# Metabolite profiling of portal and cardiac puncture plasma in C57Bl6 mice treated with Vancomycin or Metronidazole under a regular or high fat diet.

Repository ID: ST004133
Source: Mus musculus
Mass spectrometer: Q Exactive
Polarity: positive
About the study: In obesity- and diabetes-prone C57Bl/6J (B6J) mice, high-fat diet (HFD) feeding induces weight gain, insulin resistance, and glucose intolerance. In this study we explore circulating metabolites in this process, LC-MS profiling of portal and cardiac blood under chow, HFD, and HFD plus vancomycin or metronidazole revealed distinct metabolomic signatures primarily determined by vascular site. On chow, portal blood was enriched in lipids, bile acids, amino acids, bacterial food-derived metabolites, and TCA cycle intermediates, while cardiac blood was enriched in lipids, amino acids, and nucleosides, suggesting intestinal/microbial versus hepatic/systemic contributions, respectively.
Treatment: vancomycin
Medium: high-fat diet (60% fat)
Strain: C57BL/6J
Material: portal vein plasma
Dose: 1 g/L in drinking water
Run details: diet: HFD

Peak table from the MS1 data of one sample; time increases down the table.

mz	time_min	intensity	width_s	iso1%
411.196	1.75	6.0e5	2	22
411.234	1.75	5.2e5	4	-
388.157	1.75	5.0e5	4	-
372.153	1.75	4.1e5	3	-
217.142	1.75	4.0e5	5	-
374.251	1.75	3.4e5	4	-
369.179	1.75	2.9e5	3	-
435.311	1.75	2.7e5	3	-
376.203	1.75	2.6e5	3	-
294.152	1.75	2.5e5	4	-
646.608	1.75	2.4e5	2	-
602.583	1.75	1.9e5	2	-
101.059	1.75	1.8e5	4	-
449.327	1.75	1.6e5	3	-
630.612	1.75	3.2e5	3	60
386.222	1.75	2.8e5	3	-
405.162	1.75	2.1e5	4	-
211.108	1.75	2.1e5	2	-
392.225	1.75	2.6e6	3	23
103.800	1.75	6.4e5	5	-
620.592	1.75	5.7e5	3	61
423.196	1.75	5.5e5	5	-
604.599	1.75	4.3e5	3	42
397.219	1.75	3.7e5	4	-
357.188	1.75	3.6e5	2	-
157.121	1.75	3.3e5	6	-
560.229	1.75	2.4e5	2	-
655.270	1.75	2.3e5	5	-
365.190	1.75	1.9e5	3	-
102.091	1.75	1.8e5	5	-
243.194	1.75	1.6e5	3	-
461.271	1.76	2.4e6	3	18
346.220	1.76	1.8e6	4	18
375.199	1.76	1.5e6	3	-
317.230	1.76	1.5e6	4	20
406.277	1.76	1.3e6	3	-
156.137	1.76	7.1e5	3	-
325.197	1.76	5.1e5	4	-
315.132	1.76	5.1e5	6	-
498.273	1.76	4.7e5	3	-
371.276	1.76	4.5e5	3	-
454.170	1.76	4.2e5	3	-
413.214	1.76	3.4e5	9	-
210.111	1.76	3.3e5	3	-
347.204	1.76	2.9e5	2	-
397.181	1.76	2.6e5	2	-
265.102	1.76	2.6e5	4	-
401.251	1.76	2.3e5	5	-
174.148	1.76	2.3e5	3	-
230.174	1.76	2.2e5	4	-
401.338	1.76	1.9e5	1	-
447.256	1.76	2.0e6	3	21
483.253	1.76	1.3e6	4	-
371.240	1.76	1.2e6	3	18
361.183	1.76	1.0e6	3	-
389.250	1.76	9.6e5	3	-
279.111	1.76	5.1e5	4	-
129.090	1.76	3.6e5	5	-
343.126	1.76	2.6e5	3	-
129.054	1.76	2.5e5	3	-
311.219	1.76	2.3e5	6	-
339.213	1.76	2.1e5	2	-
608.593	1.76	2.1e5	2	-
267.194	1.76	1.9e5	5	-
287.219	1.76	1.8e5	3	-
205.142	1.76	1.7e5	2	-
432.189	1.77	2.3e6	3	31
417.281	1.77	1.2e6	6	26
246.168	1.77	9.5e5	5	-
357.225	1.77	7.2e5	3	-
273.204	1.77	6.1e5	3	-
409.181	1.77	4.9e5	3	-
210.148	1.77	3.3e5	3	-
253.178	1.77	3.2e5	5	-
341.230	1.77	3.1e5	5	-
269.209	1.77	2.5e5	5	-
631.235	1.77	2.5e5	3	-
309.204	1.77	2.1e5	5	-
241.178	1.77	2.5e6	5	15
332.204	1.77	1.7e6	3	22
378.209	1.77	1.7e6	3	18
218.137	1.77	1.6e6	6	14
469.238	1.77	1.4e6	3	26
232.153	1.77	1.2e6	5	17
228.158	1.77	7.8e5	3	-
392.261	1.77	7.1e5	3	-
357.261	1.77	6.7e5	3	-
375.235	1.77	6.5e5	5	-
272.184	1.77	5.4e5	2	-
375.271	1.77	5.1e5	3	-
139.111	1.77	5.0e5	3	-
594.577	1.77	4.6e5	2	46
242.173	1.77	3.9e5	3	-
407.281	1.77	3.4e5	2	-
255.194	1.77	3.2e5	4	-
135.101	1.77	2.8e5	5	-
666.634	1.77	2.6e5	3	-
359.204	1.77	2.2e5	1	-
358.219	1.78	1.0e6	5	23
315.178	1.78	9.5e5	5	23
318.189	1.78	8.5e5	4	-
350.215	1.78	8.4e5	4	-
304.173	1.78	8.1e5	5	-
364.230	1.78	6.0e5	5	-
327.214	1.78	5.4e5	5	-
364.194	1.78	5.2e5	2	-
173.116	1.78	4.5e5	3	-
295.188	1.78	4.2e5	2	-
306.225	1.78	4.1e5	3	-
510.220	1.78	4.1e5	3	-
178.085	1.78	3.4e5	3	-
221.116	1.78	3.3e5	5	-
290.157	1.78	2.5e5	5	-
441.245	1.78	2.5e5	6	-
249.147	1.78	2.3e5	3	-
281.127	1.78	2.2e5	3	-
348.162	1.78	2.1e5	2	-
373.219	1.78	1.8e5	2	-
390.209	1.78	2.1e6	2	22
155.106	1.78	1.1e6	10	-
203.127	1.78	5.1e5	2	-
83.084	1.78	3.9e5	2	-
185.127	1.78	3.0e5	4	-
195.137	1.78	2.7e5	4	-
293.172	1.78	2.0e5	4	-
316.209	1.78	2.0e5	3	-
415.231	1.79	2.2e6	5	21
419.225	1.79	8.2e5	3	-
274.199	1.79	6.5e5	7	-
641.255	1.79	6.3e5	6	46
406.313	1.79	5.2e5	3	-
344.204	1.79	4.7e5	4	-
268.153	1.79	4.1e5	4	-
115.075	1.79	3.7e5	4	-
508.205	1.79	3.4e5	3	-
216.158	1.79	3.3e5	4	-
388.202	1.79	3.2e5	3	-
333.188	1.79	3.1e5	3	-
284.183	1.79	2.5e5	6	-
331.126	1.79	2.1e5	2	-
538.516	1.79	1.6e6	3	38
276.215	1.79	1.2e6	4	22
376.193	1.79	1.1e6	3	20
301.162	1.79	7.0e5	4	-
311.181	1.79	6.1e5	3	-
313.139	1.79	6.0e5	2	-
347.157	1.79	5.1e5	3	-
423.211	1.79	4.3e5	2	-
347.167	1.79	4.0e5	2	-
395.165	1.79	2.3e5	2	-
286.199	1.79	2.3e5	5	-
169.121	1.79	2.1e5	7	-
491.281	1.79	2.1e5	3	-
401.214	1.79	2.8e6	5	-
239.162	1.79	2.3e6	4	22
455.222	1.79	8.4e5	3	26
137.095	1.79	6.8e5	3	-
97.101	1.79	6.7e5	3	-
520.505	1.79	6.3e5	3	44
221.152	1.79	5.4e5	5	-
143.106	1.79	5.3e5	3	-
378.246	1.79	5.2e5	4	-
359.240	1.79	3.9e5	1	-
389.168	1.79	3.7e5	3	-
473.271	1.79	3.3e5	2	-
508.308	1.79	3.2e5	4	-
365.190	1.79	2.3e5	1	-
383.238	1.80	2.2e6	3	21
387.199	1.80	2.0e6	4	-
320.241	1.80	1.1e6	3	-
441.206	1.80	9.2e5	3	30
287.147	1.80	7.4e5	4	-
109.101	1.80	7.2e5	6	-
281.172	1.80	6.3e5	5	-
237.110	1.80	6.0e5	4	-
357.142	1.80	6.0e5	4	-
476.282	1.80	5.8e5	2	17
540.531	1.80	5.2e5	3	-
330.188	1.80	4.4e5	5	-
181.121	1.80	3.2e5	4	-
112.017	1.80	3.2e5	2	-
322.183	1.80	3.1e5	2	-
83.085	1.80	3.1e5	2	-
133.100	1.80	3.0e5	3	-
284.191	1.80	3.0e5	3	-
336.199	1.80	2.8e5	1	-
298.199	1.80	2.4e5	2	-
350.178	1.80	2.3e5	3	-
640.272	1.80	2.2e5	6	-
269.126	1.80	1.9e6	5	-
256.153	1.80	1.5e6	4	-
329.193	1.80	1.2e6	5	-
146.059	1.80	6.2e5	3	-
427.191	1.80	4.1e5	3	-
370.105	1.80	3.2e5	2	-
282.168	1.80	3.0e5	5	-
239.126	1.81	1.1e6	8	21
375.152	1.81	8.8e5	3	-
254.137	1.81	8.7e5	4	-
323.180	1.81	5.2e5	3	-
107.085	1.81	4.8e5	6	-
265.142	1.81	4.1e5	6	-
111.019	1.81	3.8e5	2	-
279.157	1.81	3.7e5	10	-
224.135	1.81	2.6e5	2	-
83.060	1.81	2.6e5	2	-
157.085	1.81	1.2e6	3	-
225.147	1.81	9.2e5	6	11
283.150	1.81	7.4e5	3	-
270.168	1.81	6.7e5	6	-
175.095	1.81	4.7e5	3	-
402.218	1.81	4.3e5	4	-
184.984	1.81	4.2e5	7	-
262.199	1.81	3.4e5	2	-
362.178	1.81	3.3e5	3	-
207.137	1.81	3.1e5	5	-
83.617	1.81	2.7e5	4	-
235.131	1.81	2.5e5	7	-
160.065	1.81	2.2e5	9	-
437.190	1.82	2.6e6	3	24
347.240	1.82	2.2e6	3	19
422.235	1.82	1.8e6	4	25
278.194	1.82	1.2e6	3	-
120.088	1.82	1.2e6	6	-
260.184	1.82	1.1e6	3	10
299.183	1.82	1.1e6	8	-
227.163	1.82	8.0e5	3	-
418.218	1.82	6.3e5	10	-
415.238	1.82	5.2e5	3	-
309.165	1.82	5.2e5	3	-
251.126	1.82	4.1e5	9	-
202.143	1.82	3.3e5	4	-
218.116	1.82	2.9e5	3	-
119.080	1.82	2.7e5	1	-
223.987	1.82	2.5e5	2	-
299.146	1.82	2.4e5	2	-
381.214	1.82	2.3e5	4	-
302.194	1.82	2.2e5	8	-
492.210	1.82	2.2e5	2	-
136.021	1.82	1.5e6	4	-
223.131	1.82	1.1e6	5	-
285.092	1.82	1.1e6	3	12
373.183	1.82	9.9e5	6	-
453.164	1.82	7.3e5	3	-
270.130	1.82	3.7e5	3	-
275.256	1.82	2.6e5	2	-
111.080	1.82	2.2e5	3	-
219.100	1.82	2.0e5	3	-
313.198	1.83	1.2e6	7	23
163.074	1.83	4.3e5	3	-
369.222	1.83	3.4e5	2	-
119.081	1.83	2.9e5	2	-
240.121	1.83	2.2e5	2	-
334.228	1.83	1.7e6	3	-
245.173	1.83	1.3e6	4	-
208.168	1.83	7.8e5	3	-
267.157	1.83	7.5e5	7	-
209.152	1.83	5.7e5	4	-
331.209	1.83	5.4e5	4	-
193.121	1.83	4.5e5	2	-
167.106	1.83	4.2e5	4	-
379.285	1.83	3.8e5	1	-
131.533	1.83	3.6e5	3	-
209.176	1.83	3.0e5	2	-
413.175	1.83	2.6e5	3	-
78.802	1.83	2.5e5	1	-
83.278	1.83	2.4e5	1	-
529.334	1.83	2.3e5	3	-
253.142	1.83	2.6e6	4	-
244.189	1.83	2.3e6	3	15
269.134	1.83	2.3e6	3	15
350.251	1.83	2.3e6	5	-
198.184	1.83	8.5e5	6	-
611.245	1.83	7.3e5	4	54
445.240	1.83	3.3e5	2	-
125.059	1.83	2.9e5	2	-
316.173	1.83	2.7e5	5	-
191.142	1.83	2.4e5	3	-
279.193	1.83	2.2e5	2	-
73.264	1.84	3.2e5	2	-
374.187	1.84	2.6e5	2	-
173.132	1.84	2.5e5	3	-
378.282	1.84	1.2e6	5	-
248.184	1.84	5.3e5	4	-
420.219	1.84	2.6e5	3	-
264.179	1.85	2.5e6	3	10
242.137	1.85	1.8e6	5	15
231.157	1.85	1.4e6	4	16
211.132	1.85	1.1e6	6	-
408.220	1.85	9.0e5	4	31
286.163	1.85	8.8e5	4	-
274.165	1.85	5.6e5	4	-
293.133	1.85	4.7e5	3	-
149.095	1.85	3.7e5	2	-
234.132	1.85	3.4e5	3	-
143.069	1.85	2.9e5	2	-
246.132	1.85	2.3e5	1	-
277.141	1.85	2.3e5	3	-
283.188	1.85	1.6e6	7	-
81.069	1.85	6.8e5	2	-
359.167	1.85	6.2e5	3	-
254.145	1.85	5.7e5	3	-
351.254	1.85	4.1e5	3	-
240.085	1.85	3.9e5	2	-
311.123	1.85	3.7e5	2	-
556.526	1.85	3.4e5	2	-
285.121	1.85	3.4e5	4	-
299.136	1.85	3.1e5	2	-
480.210	1.85	2.5e5	1	-
542.247	1.85	2.4e5	2	-
404.204	1.86	2.5e6	3	32
197.116	1.86	1.3e6	7	9
137.059	1.86	1.2e6	1	-
176.070	1.86	8.4e5	4	-
394.204	1.86	5.3e5	3	-
317.193	1.86	4.4e5	2	-
207.100	1.86	2.9e5	5	-
190.049	1.86	2.7e5	1	-
362.214	1.86	2.5e5	1	-
478.194	1.86	1.9e6	3	33
325.116	1.86	9.6e5	5	23
250.163	1.86	7.0e5	3	-
302.157	1.86	2.7e5	2	-
263.126	1.86	2.6e5	2	-
336.235	1.87	1.8e6	3	21
341.191	1.87	1.1e6	3	26
214.106	1.87	5.0e5	4	-
151.111	1.87	4.4e5	3	-
282.028	1.87	4.2e5	3	-
346.256	1.87	3.8e5	4	-
442.203	1.87	2.4e5	2	-
331.162	1.87	2.4e5	2	-
130.064	1.87	1.9e5	3	-
153.090	1.87	1.9e6	8	11
228.122	1.87	7.4e5	4	-
266.005	1.87	6.6e5	4	-
179.106	1.87	5.5e5	4	-
378.355	1.87	5.3e5	2	-
192.137	1.87	5.3e5	3	-
111.043	1.87	4.5e5	3	-
364.266	1.87	3.6e5	3	-
174.111	1.87	3.1e5	2	-
157.121	1.87	2.9e5	3	-
160.075	1.87	2.8e5	3	-
356.130	1.87	2.1e5	2	-
431.225	1.87	1.9e5	5	-
155.069	1.87	2.8e6	5	-
137.059	1.87	1.9e6	1	12
304.209	1.87	1.8e6	3	17
657.250	1.87	4.0e5	3	-
129.054	1.87	3.8e5	2	-
109.064	1.87	3.5e5	2	-
380.188	1.87	2.9e5	1	-
196.125	1.87	2.6e5	5	-
70.010	1.87	2.2e5	2	-
482.189	1.87	2.1e5	2	-
197.080	1.87	2.0e5	4	-
374.140	1.88	2.3e6	2	16
127.075	1.88	6.1e5	3	-
310.059	1.88	5.3e5	4	-
354.334	1.88	3.7e5	2	-
345.151	1.88	3.3e5	2	-
221.077	1.88	2.9e5	2	-
101.059	1.88	2.2e5	8	-
212.148	1.88	1.9e5	2	-
279.017	1.88	1.4e6	4	-
364.339	1.88	1.1e6	3	27
183.101	1.88	1.0e6	9	-
190.106	1.88	7.7e5	3	-
347.313	1.88	5.8e5	2	-
191.163	1.88	5.0e5	3	-
501.303	1.88	3.6e5	2	-
333.297	1.88	3.2e5	3	-
220.059	1.88	3.1e5	2	-
93.069	1.88	3.1e5	2	-
343.126	1.88	2.9e5	3	-
237.991	1.88	2.3e5	2	-
508.205	1.88	2.2e5	3	-
71.794	1.88	2.1e5	1	-
203.103	1.88	2.1e5	1	-
143.069	1.88	2.0e5	1	-
212.127	1.88	1.9e5	2	-
413.214	1.88	1.8e5	3	-
141.054	1.89	2.7e6	3	8
248.147	1.89	2.1e6	4	10
285.167	1.89	1.9e6	6	-
113.059	1.89	1.9e6	4	-
256.116	1.89	1.6e6	3	14
350.324	1.89	8.8e5	3	12
224.090	1.89	8.3e5	3	-
71.085	1.89	7.0e5	2	-
219.121	1.89	6.9e5	4	-
163.074	1.89	6.7e5	4	-
165.090	1.89	5.8e5	3	-
261.204	1.89	5.7e5	3	-
359.157	1.89	5.2e5	3	-
211.095	1.89	4.7e5	5	-
332.241	1.89	4.5e5	2	-
459.255	1.89	3.4e5	3	-
494.189	1.89	3.2e5	5	-
